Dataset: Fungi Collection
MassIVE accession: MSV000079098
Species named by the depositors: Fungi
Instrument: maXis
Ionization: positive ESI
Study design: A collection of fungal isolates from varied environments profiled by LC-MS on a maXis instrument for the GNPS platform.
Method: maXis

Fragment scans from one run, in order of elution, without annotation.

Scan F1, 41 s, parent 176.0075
strong (>30%): 97.994 106.999 116.005 137.000 146.007
medium (5-30%): 98.989 99.991 107.997 108.994 117.003 125.010 137.999 138.994 147.005
weak (<5%): 101.003 118.000 148.001

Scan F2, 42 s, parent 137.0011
strong (>30%): 97.993 106.999 116.003 119.035
medium (5-30%): 90.981 91.983 92.028 94.042 98.989 99.988 107.995 108.014 108.987 109.003 109.043 117.004 120.035 125.004

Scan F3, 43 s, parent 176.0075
strong (>30%): 97.995 107.000 116.006 137.001 146.007
medium (5-30%): 98.992 107.997 117.002 125.010 137.999 147.004
weak (<5%): 108.995

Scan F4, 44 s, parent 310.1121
strong (>30%): 136.061
medium (5-30%): 137.064 152.060 152.945 154.936 170.954 172.949 193.022 230.046 230.956 231.110 231.158 232.078 232.953 233.081 235.021 248.964 310.114

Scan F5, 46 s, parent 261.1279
strong (>30%): 136.059 261.131
medium (5-30%): 101.937 119.033 151.074 172.061 173.038 174.073 184.012 184.059 184.988 192.087 195.096 218.060 227.120 228.049 245.086 246.072

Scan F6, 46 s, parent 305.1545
strong (>30%): 305.152
medium (5-30%): 112.049 139.043 151.074 152.056 153.058 161.051 167.046 181.073 197.070 199.043 218.086 224.999 225.063 227.005 230.068 288.124 303.140

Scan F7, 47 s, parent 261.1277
strong (>30%): 136.060 261.129
medium (5-30%): 101.004 125.990 139.053 148.061 150.942 150.979 165.086 166.043 173.063 180.032 182.068 185.939 192.085 218.066 222.061 246.063

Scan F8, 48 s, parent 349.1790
strong (>30%): 136.059 137.060 268.104 269.105 349.174
medium (5-30%): 138.986 183.069 189.051 191.955 192.954 220.110 232.048 251.074 264.057 269.963 270.103 270.986 271.186

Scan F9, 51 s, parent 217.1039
strong (>30%): 107.000 116.005 137.001 146.008
medium (5-30%): 97.995 107.997 110.008 117.003 125.009 126.014 138.000 138.997 140.010 147.005 148.006 176.009 177.006 217.107

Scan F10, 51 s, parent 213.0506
strong (>30%): 97.996 107.000 116.005 137.001 146.007 176.009
medium (5-30%): 136.062 183.049
weak (<5%): 117.003 125.010 134.031 134.976 176.999

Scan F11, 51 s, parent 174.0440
strong (>30%): 97.995 107.000 116.006 137.001 146.007
medium (5-30%): 99.991 125.012
weak (<5%): 107.991 108.993

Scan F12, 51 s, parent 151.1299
strong (>30%): 134.097 135.105
medium (5-30%): 92.002 99.015 101.012 109.010 116.001 119.977 120.079 123.007 132.015 135.034 136.103 138.016 151.128
